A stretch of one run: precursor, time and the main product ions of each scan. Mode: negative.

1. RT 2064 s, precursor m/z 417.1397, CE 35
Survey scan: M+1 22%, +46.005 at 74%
peak_mz:143.048 | I:5 / peak_mz:148.909 | I:13 / peak_mz:160.944 | I:8 / peak_mz:220.923 | I:13 / peak_mz:251.115 | I:5 / peak_mz:293.114 | I:20 / peak_mz:311.075 | I:100 / peak_mz:370.283 | I:12

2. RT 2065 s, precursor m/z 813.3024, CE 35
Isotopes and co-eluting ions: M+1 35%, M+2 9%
peak_mz:445.299 | I:59 / peak_mz:479.169 | I:45 / peak_mz:492.162 | I:37 / peak_mz:561.307 | I:63 / peak_mz:633.096 | I:36 / peak_mz:677.571 | I:100 / peak_mz:726.579 | I:46 / peak_mz:750.303 | I:35 / peak_mz:769.928 | I:54 / peak_mz:796.247 | I:61

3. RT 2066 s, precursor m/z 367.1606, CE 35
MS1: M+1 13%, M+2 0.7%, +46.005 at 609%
peak_mz:161.048 | I:9 / peak_mz:235.065 | I:100

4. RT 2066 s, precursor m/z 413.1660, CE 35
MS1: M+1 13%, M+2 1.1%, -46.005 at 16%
peak_mz:367.308 | I:13 / peak_mz:368.218 | I:100

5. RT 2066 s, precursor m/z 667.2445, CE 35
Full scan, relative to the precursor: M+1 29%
peak_mz:276.308 | I:8 / peak_mz:299.192 | I:100 / peak_mz:505.404 | I:14 / peak_mz:531.073 | I:10 / peak_mz:547.479 | I:7 / peak_mz:552.407 | I:11 / peak_mz:581.595 | I:12 / peak_mz:589.440 | I:8 / peak_mz:648.632 | I:21 / peak_mz:649.430 | I:9

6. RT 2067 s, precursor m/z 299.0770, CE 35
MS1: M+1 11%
peak_mz:136.964 | I:100

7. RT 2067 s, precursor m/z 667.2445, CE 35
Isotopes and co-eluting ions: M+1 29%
peak_mz:299.288 | I:57 / peak_mz:300.271 | I:31 / peak_mz:496.321 | I:62 / peak_mz:520.304 | I:36 / peak_mz:562.234 | I:59 / peak_mz:581.571 | I:99 / peak_mz:582.350 | I:41 / peak_mz:607.962 | I:31 / peak_mz:624.498 | I:100 / peak_mz:650.272 | I:44

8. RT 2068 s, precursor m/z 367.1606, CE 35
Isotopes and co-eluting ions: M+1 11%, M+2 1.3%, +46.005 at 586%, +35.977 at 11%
peak_mz:160.986 | I:9 / peak_mz:235.097 | I:100

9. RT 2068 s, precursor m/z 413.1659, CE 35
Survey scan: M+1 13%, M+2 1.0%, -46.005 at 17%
peak_mz:252.065 | I:10 / peak_mz:367.175 | I:7 / peak_mz:368.292 | I:100

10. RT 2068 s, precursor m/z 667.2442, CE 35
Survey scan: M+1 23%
peak_mz:330.062 | I:54 / peak_mz:409.293 | I:49 / peak_mz:426.268 | I:57 / peak_mz:486.440 | I:41 / peak_mz:534.105 | I:65 / peak_mz:548.072 | I:100 / peak_mz:582.327 | I:47 / peak_mz:621.108 | I:46 / peak_mz:621.915 | I:61 / peak_mz:624.329 | I:69

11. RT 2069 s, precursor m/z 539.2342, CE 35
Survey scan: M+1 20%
peak_mz:215.130 | I:10 / peak_mz:317.323 | I:14 / peak_mz:341.300 | I:9 / peak_mz:363.265 | I:24 / peak_mz:377.216 | I:100 / peak_mz:479.106 | I:11 / peak_mz:493.394 | I:47 / peak_mz:495.365 | I:26 / peak_mz:508.281 | I:6 / peak_mz:521.289 | I:25

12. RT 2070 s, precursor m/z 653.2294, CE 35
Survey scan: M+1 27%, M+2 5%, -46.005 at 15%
peak_mz:328.949 | I:16 / peak_mz:353.180 | I:41 / peak_mz:376.057 | I:11 / peak_mz:473.098 | I:10 / peak_mz:477.383 | I:14 / peak_mz:491.160 | I:37 / peak_mz:515.332 | I:24 / peak_mz:567.290 | I:11 / peak_mz:609.264 | I:19 / peak_mz:635.368 | I:100

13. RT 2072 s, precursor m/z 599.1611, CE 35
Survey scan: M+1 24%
peak_mz:295.300 | I:15 / peak_mz:299.219 | I:8 / peak_mz:302.765 | I:12 / peak_mz:356.287 | I:8 / peak_mz:361.011 | I:8 / peak_mz:419.186 | I:19 / peak_mz:447.177 | I:12 / peak_mz:555.350 | I:12 / peak_mz:556.344 | I:13 / peak_mz:582.494 | I:100

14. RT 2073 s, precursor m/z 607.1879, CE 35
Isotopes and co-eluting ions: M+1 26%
peak_mz:285.031 | I:25 / peak_mz:343.143 | I:32 / peak_mz:428.341 | I:14 / peak_mz:431.405 | I:39 / peak_mz:445.404 | I:24 / peak_mz:468.124 | I:17 / peak_mz:476.969 | I:21 / peak_mz:557.297 | I:19 / peak_mz:563.258 | I:100 / peak_mz:589.385 | I:55

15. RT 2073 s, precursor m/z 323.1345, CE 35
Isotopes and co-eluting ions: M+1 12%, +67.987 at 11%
peak_mz:100.984 | I:66 / peak_mz:112.968 | I:51 / peak_mz:118.968 | I:100 / peak_mz:124.946 | I:11 / peak_mz:130.875 | I:29 / peak_mz:142.996 | I:72 / peak_mz:160.967 | I:70 / peak_mz:178.980 | I:32

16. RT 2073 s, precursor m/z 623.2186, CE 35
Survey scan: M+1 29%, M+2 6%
peak_mz:284.129 | I:7 / peak_mz:297.199 | I:7 / peak_mz:298.101 | I:14 / peak_mz:299.178 | I:50 / peak_mz:313.207 | I:14 / peak_mz:323.019 | I:9 / peak_mz:341.091 | I:8 / peak_mz:347.203 | I:24 / peak_mz:461.297 | I:30 / peak_mz:485.228 | I:100

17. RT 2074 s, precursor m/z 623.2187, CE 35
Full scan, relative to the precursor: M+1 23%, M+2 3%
peak_mz:283.172 | I:9 / peak_mz:285.176 | I:7 / peak_mz:298.141 | I:8 / peak_mz:299.177 | I:75 / peak_mz:313.154 | I:11 / peak_mz:323.164 | I:11 / peak_mz:341.177 | I:7 / peak_mz:347.155 | I:33 / peak_mz:461.114 | I:26 / peak_mz:485.245 | I:100

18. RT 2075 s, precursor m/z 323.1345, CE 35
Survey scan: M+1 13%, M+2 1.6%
peak_mz:95.042 | I:7 / peak_mz:100.942 | I:78 / peak_mz:112.965 | I:88 / peak_mz:118.985 | I:100 / peak_mz:130.918 | I:36 / peak_mz:142.950 | I:53 / peak_mz:148.895 | I:16 / peak_mz:161.045 | I:56 / peak_mz:178.956 | I:36 / peak_mz:241.081 | I:4

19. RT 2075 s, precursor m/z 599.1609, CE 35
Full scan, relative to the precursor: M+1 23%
peak_mz:300.207 | I:8 / peak_mz:410.452 | I:9 / peak_mz:421.315 | I:9 / peak_mz:465.488 | I:10 / peak_mz:554.071 | I:17 / peak_mz:555.565 | I:21 / peak_mz:558.924 | I:19 / peak_mz:564.475 | I:8 / peak_mz:581.435 | I:17 / peak_mz:582.485 | I:100

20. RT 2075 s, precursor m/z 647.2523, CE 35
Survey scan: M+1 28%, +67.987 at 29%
peak_mz:407.305 | I:14 / peak_mz:485.101 | I:13 / peak_mz:509.278 | I:100 / peak_mz:629.303 | I:9

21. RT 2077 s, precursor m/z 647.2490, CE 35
peak_mz:347.015 | I:4 / peak_mz:395.421 | I:5 / peak_mz:407.246 | I:11 / peak_mz:443.196 | I:7 / peak_mz:457.428 | I:6 / peak_mz:485.415 | I:11 / peak_mz:509.294 | I:100 / peak_mz:606.343 | I:7

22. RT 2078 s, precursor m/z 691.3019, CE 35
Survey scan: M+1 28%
peak_mz:323.331 | I:10 / peak_mz:366.979 | I:8 / peak_mz:427.281 | I:8 / peak_mz:529.333 | I:65 / peak_mz:553.376 | I:100 / peak_mz:571.327 | I:9 / peak_mz:573.426 | I:11 / peak_mz:642.951 | I:26 / peak_mz:645.404 | I:7 / peak_mz:673.350 | I:76

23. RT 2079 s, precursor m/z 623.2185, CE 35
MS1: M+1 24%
peak_mz:299.146 | I:46 / peak_mz:347.199 | I:32 / peak_mz:409.385 | I:20 / peak_mz:461.188 | I:17 / peak_mz:462.258 | I:66 / peak_mz:465.280 | I:26 / peak_mz:485.212 | I:46 / peak_mz:486.290 | I:100 / peak_mz:509.287 | I:21 / peak_mz:580.254 | I:19

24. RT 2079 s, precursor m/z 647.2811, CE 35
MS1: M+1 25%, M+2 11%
peak_mz:218.184 | I:4 / peak_mz:347.101 | I:7 / peak_mz:437.335 | I:11 / peak_mz:443.370 | I:9 / peak_mz:485.114 | I:32 / peak_mz:509.334 | I:100 / peak_mz:573.256 | I:8 / peak_mz:587.334 | I:5 / peak_mz:619.057 | I:4 / peak_mz:629.559 | I:8

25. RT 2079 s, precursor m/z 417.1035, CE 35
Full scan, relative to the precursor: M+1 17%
peak_mz:151.063 | I:22 / peak_mz:151.929 | I:50 / peak_mz:153.002 | I:9 / peak_mz:162.960 | I:19 / peak_mz:176.937 | I:9 / peak_mz:179.022 | I:14 / peak_mz:241.036 | I:100 / peak_mz:267.117 | I:8 / peak_mz:285.194 | I:44 / peak_mz:399.254 | I:9

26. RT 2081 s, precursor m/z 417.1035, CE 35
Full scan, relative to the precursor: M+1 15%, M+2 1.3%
peak_mz:151.032 | I:20 / peak_mz:151.942 | I:50 / peak_mz:163.049 | I:20 / peak_mz:175.026 | I:8 / peak_mz:176.993 | I:13 / peak_mz:179.077 | I:15 / peak_mz:241.042 | I:100 / peak_mz:267.050 | I:10 / peak_mz:285.148 | I:40 / peak_mz:399.156 | I:9

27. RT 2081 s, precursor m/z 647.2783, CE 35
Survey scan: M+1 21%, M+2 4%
peak_mz:485.279 | I:15 / peak_mz:509.271 | I:100

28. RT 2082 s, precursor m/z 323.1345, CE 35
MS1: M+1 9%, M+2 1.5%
peak_mz:101.034 | I:37 / peak_mz:101.989 | I:23 / peak_mz:112.987 | I:80 / peak_mz:114.005 | I:19 / peak_mz:118.972 | I:100 / peak_mz:120.037 | I:21 / peak_mz:143.000 | I:66 / peak_mz:144.082 | I:32 / peak_mz:161.058 | I:33 / peak_mz:178.889 | I:28

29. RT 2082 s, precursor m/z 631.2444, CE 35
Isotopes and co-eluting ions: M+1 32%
peak_mz:408.969 | I:16 / peak_mz:417.221 | I:16 / peak_mz:453.498 | I:19 / peak_mz:454.440 | I:18 / peak_mz:469.280 | I:16 / peak_mz:493.171 | I:25 / peak_mz:516.406 | I:45 / peak_mz:545.252 | I:100 / peak_mz:569.272 | I:27 / peak_mz:587.303 | I:21

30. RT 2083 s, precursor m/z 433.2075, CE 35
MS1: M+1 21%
peak_mz:142.889 | I:6 / peak_mz:178.958 | I:100 / peak_mz:271.231 | I:6 / peak_mz:300.235 | I:4 / peak_mz:342.894 | I:14 / peak_mz:373.418 | I:14 / peak_mz:387.184 | I:9 / peak_mz:388.370 | I:4 / peak_mz:389.366 | I:8 / peak_mz:415.272 | I:24

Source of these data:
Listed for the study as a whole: Petroselinum crispum, blank sample
Acquired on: LTQ-FT (Thermo Fisher Scientific)
Run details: treatment: cultivation shelf grown; tissue: shoot; cultivar: Paramount; organism: Petroselinum crispum
Dataset: LC-MS analysis of parsley
